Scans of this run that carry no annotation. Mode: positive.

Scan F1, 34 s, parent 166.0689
[166.0716,100]
[149.0475,12]
[148.0636,4]
[146.0725,3]
[143.9908,5]
[141.0888,4]
[124.0862,15]
[124.0502,18]
[123.0476,4]
[84.9596,5]

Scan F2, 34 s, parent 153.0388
[153.0398,100]
[149.9465,4]
[146.9998,8]
[134.9411,4]
[116.9633,6]
[110.0335,12]
[96.0818,12]

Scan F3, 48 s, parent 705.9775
[705.9772,35]
[644.9993,24]
[644.0057,100]
[622.0074,10]
[611.8905,9]
[602.0307,11]
[566.8778,11]
[463.0757,9]
[171.0270,10]
[86.0955,19]

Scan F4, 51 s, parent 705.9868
[705.9886,54]
[691.2025,8]
[666.8409,8]
[657.9379,8]
[645.0197,39]
[644.0141,100]
[643.7145,9]
[602.0198,36]
[472.0227,20]
[467.9320,10]

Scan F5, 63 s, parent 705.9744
[705.9713,27]
[660.3464,14]
[659.5771,11]
[645.0138,9]
[644.0060,100]
[550.4225,7]
[542.9469,11]
[393.3451,7]
[277.0128,7]
[84.9560,7]

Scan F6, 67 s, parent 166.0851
[166.0853,53]
[149.0726,7]
[136.9457,6]
[128.9344,8]
[125.9844,11]
[123.0497,7]
[120.0788,100]
[107.0485,7]
[107.0297,7]
[84.9586,7]

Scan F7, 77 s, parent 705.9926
[644.0081,100]
[602.0204,15]
[510.4464,7]
[489.1035,8]
[477.0003,8]
[431.8241,9]
[379.1339,8]
[301.2190,7]
[147.0078,8]
[80.9445,10]

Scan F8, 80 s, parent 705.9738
[705.9832,47]
[646.7238,5]
[645.0105,14]
[644.0132,100]
[637.9885,5]
[602.0366,7]
[577.9597,5]
[533.9547,8]
[428.8810,9]
[311.9505,5]

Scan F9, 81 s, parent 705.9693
[705.9736,32]
[677.6437,5]
[645.0325,13]
[644.0080,100]
[605.7342,5]
[603.0043,5]
[602.0201,25]
[513.9219,8]
[269.9259,5]
[86.0966,6]

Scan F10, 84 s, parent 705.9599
[685.9857,14]
[645.0023,22]
[644.0159,100]
[602.0148,18]
[582.0317,17]
[562.0133,8]
[519.9896,8]
[514.8932,8]
[429.3694,8]
[370.7402,10]

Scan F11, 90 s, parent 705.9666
[645.0105,29]
[644.0139,100]
[612.1491,7]
[602.0325,26]
[523.7892,7]
[519.1821,7]
[397.0346,6]
[393.2950,7]
[330.9961,8]
[186.9662,8]

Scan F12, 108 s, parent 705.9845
[705.9780,34]
[647.4237,11]
[645.0358,16]
[644.0113,100]
[555.8851,11]
[532.7571,9]
[318.9190,9]
[228.0577,10]
[142.9481,10]
[83.0193,9]

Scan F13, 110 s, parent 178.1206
[178.1230,100]
[158.9681,14]
[158.9340,5]
[119.0490,5]
[114.9696,6]
[91.0534,11]
[78.9431,13]

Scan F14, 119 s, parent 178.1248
[178.1211,100]
[163.9393,6]
[148.9988,9]
[148.9731,10]
[132.9542,8]
[128.9544,9]
[122.0178,5]
[119.0510,35]
[91.0509,8]
[84.9594,6]

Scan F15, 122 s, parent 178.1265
[172.9521,31]
[168.9158,30]
[161.0094,24]
[150.0121,28]
[140.9944,28]
[132.0011,37]
[130.9650,27]
[119.0505,100]

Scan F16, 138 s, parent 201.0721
[201.0723,100]
[176.9684,9]
[171.0274,7]
[170.0272,8]
[162.1020,7]
[158.9603,37]
[146.8628,7]
[128.9487,7]
[117.9327,8]
[106.9908,7]

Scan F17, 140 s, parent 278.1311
[276.1541,21]
[266.0995,17]
[260.1165,22]
[259.1139,100]
[258.9621,12]
[232.1192,11]
[175.0630,12]
[171.0637,15]
[145.0593,13]
[114.0500,12]

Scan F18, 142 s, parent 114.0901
[114.0910,100]
[90.9445,15]

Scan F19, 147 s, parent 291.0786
[291.0755,18]
[289.0872,100]
[289.0520,11]
[251.0811,6]
[248.9926,5]
[177.0383,6]
[168.0986,6]
[152.8614,6]
[145.1044,5]
[137.0781,5]

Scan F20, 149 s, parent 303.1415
[273.0759,73]
[270.1738,100]
[229.0675,59]
[212.0939,76]
[211.0639,95]
[191.0906,76]
[170.0795,56]
[169.0858,68]
[165.0529,56]
[148.0575,61]

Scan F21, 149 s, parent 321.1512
[321.1514,100]
[319.1335,7]
[307.9442,1]
[305.1469,1]
[304.1444,11]
[303.1406,34]
[275.1524,1]
[254.0386,1]
[182.0781,1]
[172.2028,1]

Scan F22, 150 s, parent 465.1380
[465.1391,100]
[442.0899,9]
[425.5192,9]
[405.2146,9]
[385.1196,10]
[371.6929,9]
[352.9495,11]
[333.0677,9]
[163.0150,9]
[149.0109,8]

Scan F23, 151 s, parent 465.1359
[465.1330,100]
[463.1533,13]
[438.9317,8]
[396.1127,8]
[351.1553,12]
[336.9760,10]
[321.1908,9]
[259.1039,9]
[161.9592,8]
[115.0385,10]

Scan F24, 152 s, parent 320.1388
[320.1388,100]
[318.3024,12]
[303.1522,22]
[281.2856,15]
[275.1152,17]
[261.1304,11]
[257.1367,11]
[251.0843,12]
[218.1114,12]
[115.0483,11]

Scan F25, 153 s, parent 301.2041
[284.1786,13]
[283.1734,100]
[239.1483,3]
[195.1197,3]
[177.1109,13]
[133.0849,27]
[89.0590,25]

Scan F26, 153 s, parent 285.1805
[285.1781,17]
[283.1741,39]
[239.1491,14]
[178.1159,11]
[177.1103,16]
[152.0907,3]
[134.0879,19]
[133.0849,53]
[89.0588,100]

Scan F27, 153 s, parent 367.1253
[347.1610,8]
[321.1181,100]
[277.0932,11]
[251.0827,28]
[233.0712,32]
[207.0532,8]
[189.0378,13]
[171.0407,6]
[159.0316,6]
[145.0147,8]

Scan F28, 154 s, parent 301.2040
[284.1779,15]
[283.1741,100]
[177.1106,13]
[133.0850,24]
[89.0589,23]

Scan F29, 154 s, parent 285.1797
[283.1745,48]
[239.1456,11]
[195.1189,11]
[179.1171,8]
[178.1120,18]
[177.1104,51]
[134.0872,46]
[133.0856,100]
[90.0627,38]
[89.0595,93]

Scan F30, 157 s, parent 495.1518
[495.1481,100]
[493.1933,7]
[474.1373,6]
[404.6631,9]
[357.0209,7]
[312.0922,6]
[265.1039,6]
[243.0878,7]
[239.0752,6]
[192.0582,6]

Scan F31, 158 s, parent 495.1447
[495.1483,100]
[493.1759,16]
[478.1319,9]
[474.1328,9]
[426.9777,9]
[368.0318,10]
[333.1749,10]
[312.9613,11]
[262.9995,14]
[247.0523,9]

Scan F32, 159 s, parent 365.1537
[363.1634,100]

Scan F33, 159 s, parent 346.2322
[344.2251,6]
[328.2030,28]
[327.2003,100]
[283.1736,4]
[239.1479,4]
[221.1387,7]
[177.1105,20]
[134.0883,6]
[133.0850,40]
[89.0594,42]

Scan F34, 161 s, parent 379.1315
[379.1320,100]
[377.1425,83]
[333.1085,6]
[319.1364,12]
[277.0923,15]
[261.1269,5]
[251.0723,7]
[248.0353,5]
[231.0590,5]
[189.0455,5]

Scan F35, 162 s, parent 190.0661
[190.0661,100]
[184.1601,7]
[167.9633,7]
[162.0972,5]
[162.0677,5]
[159.0604,5]
[148.0562,5]
[145.0181,6]
[126.0433,18]
[117.0363,5]

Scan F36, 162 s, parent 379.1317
[379.1336,35]
[377.1421,100]
[377.0854,4]
[319.1355,17]
[298.9734,3]
[261.1241,3]
[251.0786,5]
[207.0552,4]

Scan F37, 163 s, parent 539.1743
[539.1682,100]
[479.0933,8]
[440.0052,9]
[438.7723,10]
[419.2231,10]
[377.0905,8]
[308.8750,11]
[303.1442,7]
[283.1081,9]
[239.0821,8]

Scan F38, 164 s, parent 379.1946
[379.1931,93]
[377.1432,100]
[377.0881,20]
[347.1747,22]
[320.1378,11]
[319.1365,31]
[306.7014,16]
[296.0963,11]
[206.9748,14]
[154.0908,11]

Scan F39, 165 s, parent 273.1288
[273.1289,100]
[255.1427,4]
[246.0260,7]
[224.0585,5]
[200.0415,4]
[184.0033,6]
[161.0386,5]
[136.0367,5]
[130.0832,6]
[129.0952,7]

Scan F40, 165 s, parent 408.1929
[408.1907,100]
[405.7093,10]
[402.7913,9]
[363.1626,22]
[349.1222,10]
[343.2250,10]
[284.0876,10]
[281.0841,10]
[206.8391,10]
[163.0294,10]

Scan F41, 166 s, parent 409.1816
[409.1817,100]
[407.2456,3]
[407.1880,81]

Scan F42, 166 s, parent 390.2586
[388.2527,15]
[373.2316,3]
[372.2307,20]
[371.2267,100]
[327.1997,4]
[221.1373,4]
[177.1111,20]
[134.0894,4]
[133.0851,35]
[89.0592,35]

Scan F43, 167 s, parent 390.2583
[388.2532,16]
[373.2323,4]
[372.2309,20]
[371.2269,100]
[221.1363,5]
[177.1113,19]
[133.0852,32]
[89.0590,32]

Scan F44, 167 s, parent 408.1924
[408.1914,100]
[350.1848,10]
[349.1830,49]

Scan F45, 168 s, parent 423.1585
[423.1601,38]
[421.1662,100]
[364.1660,6]
[363.1623,7]

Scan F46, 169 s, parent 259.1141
[259.1156,100]
[246.9061,3]
[232.0809,5]
[231.0854,2]
[223.8719,7]
[202.0562,3]
[198.9319,3]
[177.0406,5]
[118.0653,4]
[112.0484,4]

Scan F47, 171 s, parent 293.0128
[293.0095,100]
[282.1247,13]
[272.0011,10]
[271.0483,10]
[227.0573,10]
[207.0529,11]
[206.0223,14]
[195.1204,10]
[151.0962,10]
[144.0841,15]

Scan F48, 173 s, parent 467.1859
[467.1848,100]
[465.1944,58]
[393.9692,5]
[349.1776,5]
[293.0178,9]
[271.0256,5]
[263.1303,5]
[253.0994,5]
[117.0610,5]
[114.1027,4]

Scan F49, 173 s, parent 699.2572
[568.4456,11]
[429.2339,100]
[393.1768,11]
[391.1925,15]
[387.2118,10]
[360.0927,12]
[290.9995,10]
[271.0331,13]
[156.0108,43]
[133.0847,15]

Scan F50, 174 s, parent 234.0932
[234.0948,100]
[203.0764,20]
[190.0676,11]
[183.0761,19]
[181.0615,15]
[161.0623,39]
[155.0520,14]
[117.0414,13]
[113.0419,16]
[77.0058,11]

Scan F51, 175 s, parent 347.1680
[347.1665,100]
[345.2297,5]
[345.1547,12]
[307.0280,3]
[236.1480,4]
[215.1361,3]
[202.0131,3]
[186.8904,4]
[130.0877,3]
[100.9904,4]

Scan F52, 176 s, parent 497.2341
[497.2359,100]
[495.2412,63]

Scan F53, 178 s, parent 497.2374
[497.2389,11]
[495.2415,100]
[437.2344,12]

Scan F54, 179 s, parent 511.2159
[511.2150,38]
[509.2206,100]
[452.2096,4]
[451.2210,6]
[446.2494,3]
[405.0712,3]
[393.2043,3]
[304.1208,5]
[260.9911,3]
[213.0424,5]

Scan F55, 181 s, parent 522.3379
[522.3347,5]
[520.3325,92]
[505.3105,7]
[504.3094,21]
[503.3059,100]
[265.1635,5]
[221.1365,7]
[177.1108,25]
[133.0853,45]
[89.0591,43]

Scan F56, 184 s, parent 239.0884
[239.0878,100]
[235.0480,4]
[197.0148,3]
[195.0278,3]
[192.0990,7]
[183.9191,3]
[175.0981,5]
[172.9958,5]

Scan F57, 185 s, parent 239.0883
[239.0885,100]
[223.0246,6]
[210.0779,4]
[192.0646,4]
[177.1228,5]
[164.0697,7]
[149.1313,4]
[107.0862,4]
[89.0566,5]

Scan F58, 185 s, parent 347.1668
[347.1656,100]
[345.1430,5]
[323.8989,3]
[319.1339,12]
[317.1000,4]
[261.1260,4]
[254.0518,5]
[181.0996,4]
[170.1502,4]
[167.8911,4]

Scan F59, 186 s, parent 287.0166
[287.0189,26]
[285.0237,8]
[263.1160,6]
[158.0053,8]
[157.0159,12]
[156.0101,100]
[130.0144,10]
[108.0455,18]
[92.0480,14]
[89.0604,6]

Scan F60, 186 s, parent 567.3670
[565.3624,48]
[564.3593,100]
[549.3391,7]
[548.3347,31]
[547.3329,75]
[265.1637,5]
[221.1373,7]
[177.1109,24]
[133.0853,48]
[89.0593,43]

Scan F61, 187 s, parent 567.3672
[565.3618,43]
[564.3590,100]
[549.3372,6]
[548.3356,28]
[547.3320,74]
[221.1386,8]
[177.1112,17]
[133.0851,51]
[89.0593,45]
[87.0441,4]

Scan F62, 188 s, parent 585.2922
[585.2949,12]
[583.2939,100]
[525.2881,10]

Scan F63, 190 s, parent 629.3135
[629.3165,100]
[627.3262,35]
[603.6969,2]
[488.5516,2]
[459.5459,1]
[454.9982,2]
[414.8961,2]
[316.1642,2]
[315.1547,2]
[277.1043,1]

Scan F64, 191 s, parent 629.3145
[629.3168,100]
[627.3185,59]
[583.2969,2]
[315.1601,2]

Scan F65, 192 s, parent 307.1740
[307.1707,32]
[253.1468,20]
[224.0956,15]
[188.1007,30]
[177.1122,23]
[166.0940,25]
[144.0732,27]
[133.0879,19]
[118.9996,17]
[89.0578,100]

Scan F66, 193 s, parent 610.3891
[610.3934,6]
[608.3852,100]
[592.3640,10]
[591.3592,38]
[265.1644,3]
[177.1115,10]
[133.0853,22]
[89.0588,21]

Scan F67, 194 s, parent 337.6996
[329.1883,49]
[315.1562,64]
[251.0792,22]
[233.0642,33]
[189.0419,22]
[188.1026,80]
[166.0898,60]
[144.0770,29]
[133.0840,46]
[89.0586,100]

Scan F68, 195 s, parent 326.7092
[221.1373,22]
[199.1225,10]
[177.1115,53]
[166.0896,29]
[155.0975,37]
[144.0740,14]
[133.0844,100]
[124.0789,11]
[89.0591,91]
[80.0544,11]

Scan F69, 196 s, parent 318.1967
[243.0006,8]
[177.1118,35]
[155.0993,35]
[146.0940,26]
[133.0843,93]
[124.0811,46]
[111.0687,9]
[102.0665,36]
[89.0595,100]
[80.0536,23]

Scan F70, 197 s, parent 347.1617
[337.1989,79]
[313.1479,46]
[295.1037,54]
[284.1286,43]
[166.0192,46]
[141.0736,45]
[123.0467,42]
[108.0324,42]
[102.0660,48]
[89.0563,100]

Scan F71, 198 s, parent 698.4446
[698.4434,7]
[696.4383,100]
[680.4167,9]
[679.4125,26]
[177.1105,8]
[133.0851,26]
[89.0592,22]

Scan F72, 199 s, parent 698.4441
[698.4445,10]
[696.4374,100]
[681.4139,3]
[680.4119,9]
[679.4120,28]
[177.1101,9]
[133.0849,26]
[131.0704,4]
[89.0595,29]
[87.0439,4]

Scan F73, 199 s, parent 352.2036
[239.1418,9]
[221.1369,12]
[210.1172,27]
[188.1024,24]
[177.1111,20]
[166.0900,41]
[145.0784,11]
[144.0764,70]
[133.0851,71]
[89.0592,100]

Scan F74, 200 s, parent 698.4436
[698.4427,10]
[696.4377,100]
[680.4094,7]
[679.4146,27]
[177.1115,13]
[133.0853,39]
[89.0588,34]
[87.0432,5]

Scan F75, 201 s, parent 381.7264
[373.7150,16]
[373.2131,41]
[362.2190,16]
[210.1161,14]
[188.1019,42]
[177.1122,20]
[166.0896,62]
[144.0763,45]
[133.0850,95]
[89.0588,100]

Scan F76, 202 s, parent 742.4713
[742.4691,8]
[740.4640,100]
[724.4365,7]
[723.4379,23]
[177.1117,10]
[134.0890,3]
[133.0848,27]
[89.0584,24]

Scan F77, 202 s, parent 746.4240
[746.4237,100]
[743.4733,3]

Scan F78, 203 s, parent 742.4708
[742.4684,10]
[740.4638,100]
[725.4370,3]
[724.4454,7]
[723.4374,22]
[221.1350,4]
[177.1111,10]
[133.0853,28]
[89.0589,24]
[87.0437,5]

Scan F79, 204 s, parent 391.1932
[391.1934,100]
[380.2206,7]
[370.7335,5]
[344.2356,5]
[217.0940,5]
[177.1109,13]
[144.0749,5]
[133.0835,6]
[103.0385,17]
[89.0582,9]

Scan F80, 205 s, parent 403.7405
[395.2286,53]
[254.1432,18]
[232.1293,17]
[210.1161,19]
[188.1040,33]
[177.1120,32]
[166.0890,39]
[144.0776,35]
[133.0849,51]
[89.0592,100]

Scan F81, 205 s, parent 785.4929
[785.4930,100]
[769.4840,13]
[768.4803,15]
[767.4657,45]
[491.0505,6]
[177.1144,31]
[133.0843,76]
[131.0742,7]
[117.0902,6]
[89.0591,39]

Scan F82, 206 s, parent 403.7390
[395.7295,33]
[395.2253,76]
[232.1273,29]
[210.1140,44]
[188.1023,42]
[177.1116,40]
[166.0877,51]
[144.0749,38]
[133.0845,80]
[89.0594,100]

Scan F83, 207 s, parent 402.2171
[395.2298,26]
[232.1253,22]
[210.1138,40]
[188.1032,28]
[177.1109,61]
[155.0975,19]
[144.0764,32]
[133.0842,100]
[103.0377,28]
[89.0582,89]

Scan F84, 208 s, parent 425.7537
[417.2383,71]
[406.2512,36]
[232.1277,39]
[210.1152,36]
[188.1031,42]
[177.1118,49]
[166.0902,59]
[144.0794,33]
[133.0858,100]
[89.0591,77]

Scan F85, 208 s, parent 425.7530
[417.7442,21]
[417.2397,75]
[232.1258,20]
[210.1165,45]
[188.1023,52]
[177.1094,45]
[166.0888,52]
[144.0773,23]
[133.0847,100]
[89.0593,93]

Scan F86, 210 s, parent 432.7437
[424.2287,45]
[315.1609,38]
[217.0993,39]
[210.1069,39]
[188.0992,54]
[177.1119,56]
[151.0625,45]
[144.0782,53]
[133.0850,100]
[89.0597,89]

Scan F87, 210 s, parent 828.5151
[828.5216,100]
[826.4749,17]
[825.4601,23]
[811.4952,32]
[767.2864,16]
[489.1861,16]
[166.9835,21]
[133.0876,54]
[89.0579,37]
[87.0485,16]

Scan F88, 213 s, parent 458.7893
[457.2345,48]
[221.1374,27]
[199.1261,20]
[188.1011,22]
[177.1109,49]
[166.0912,27]
[155.0986,24]
[144.0763,18]
[133.0851,91]
[89.0600,100]

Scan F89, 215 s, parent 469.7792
[461.2628,33]
[221.1364,34]
[210.1173,46]
[188.1016,18]
[177.1118,68]
[166.0885,21]
[144.0770,30]
[133.0852,77]
[103.0361,21]
[89.0588,100]

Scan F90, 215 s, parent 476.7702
[475.2595,24]
[468.7492,22]
[468.2495,35]
[276.1659,23]
[210.1156,36]
[199.1253,26]
[173.0804,23]
[133.0852,58]
[103.0380,59]
[89.0584,100]

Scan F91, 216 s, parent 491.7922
[483.2775,42]
[480.8067,26]
[254.1413,28]
[232.1304,27]
[210.1141,36]
[188.1038,34]
[177.1100,67]
[166.0898,30]
[133.0856,100]
[89.0593,87]

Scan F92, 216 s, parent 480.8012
[479.2475,38]
[265.1618,12]
[221.1376,33]
[188.1042,17]
[177.1116,56]
[166.0887,21]
[144.0771,11]
[133.0851,83]
[124.0820,15]
[89.0596,100]

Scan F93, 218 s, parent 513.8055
[513.8062,47]
[505.7927,37]
[505.2930,82]
[254.1448,38]
[210.1167,49]
[188.1001,55]
[177.1091,36]
[166.0923,34]
[133.0852,100]
[89.0588,93]

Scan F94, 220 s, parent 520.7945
[520.7910,27]
[512.2792,37]
[441.2679,23]
[276.1579,32]
[265.1697,29]
[261.1365,23]
[221.1386,28]
[177.1100,58]
[133.0835,100]
[89.0577,94]

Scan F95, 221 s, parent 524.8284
[523.2748,42]
[232.1306,16]
[221.1386,26]
[199.1239,18]
[188.1014,22]
[177.1116,41]
[166.0888,20]
[144.0771,17]
[133.0848,100]
[89.0594,59]

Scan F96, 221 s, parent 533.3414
[527.3049,78]
[525.3279,36]
[524.8268,64]
[254.1426,33]
[232.1293,38]
[221.1357,23]
[177.1129,43]
[166.0921,31]
[133.0856,100]
[89.0588,86]

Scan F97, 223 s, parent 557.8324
[557.8304,100]
[549.8247,37]
[549.3178,77]
[546.8427,30]
[232.1294,28]
[210.1195,27]
[177.1122,54]
[144.0770,25]
[133.0849,75]
[89.0594,93]

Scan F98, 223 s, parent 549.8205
[254.1444,15]
[232.1311,20]
[210.1169,27]
[188.1005,26]
[177.1117,43]
[166.0892,25]
[144.0773,24]
[133.0853,100]
[89.0591,86]
[87.0426,16]

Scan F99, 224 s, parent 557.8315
[557.8329,93]
[549.8199,36]
[549.3167,54]
[546.8497,34]
[232.1279,27]
[210.1222,25]
[177.1116,40]
[166.0906,32]
[133.0852,100]
[89.0591,46]

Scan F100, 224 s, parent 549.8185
[243.1530,13]
[232.1323,13]
[221.1393,22]
[210.1187,18]
[188.1016,13]
[177.1121,51]
[166.0878,26]
[133.0855,100]
[131.0690,18]
[89.0589,73]

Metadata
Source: Homo sapiens
Instrument: maXis
Preparation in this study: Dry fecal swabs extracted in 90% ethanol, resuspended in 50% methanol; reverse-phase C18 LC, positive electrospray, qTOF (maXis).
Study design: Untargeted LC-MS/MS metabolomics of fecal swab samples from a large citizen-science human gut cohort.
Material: feces
Clinical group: unhealthy (not otherwise specified)
Extract: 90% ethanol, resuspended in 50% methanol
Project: AmericanGut3K dataset
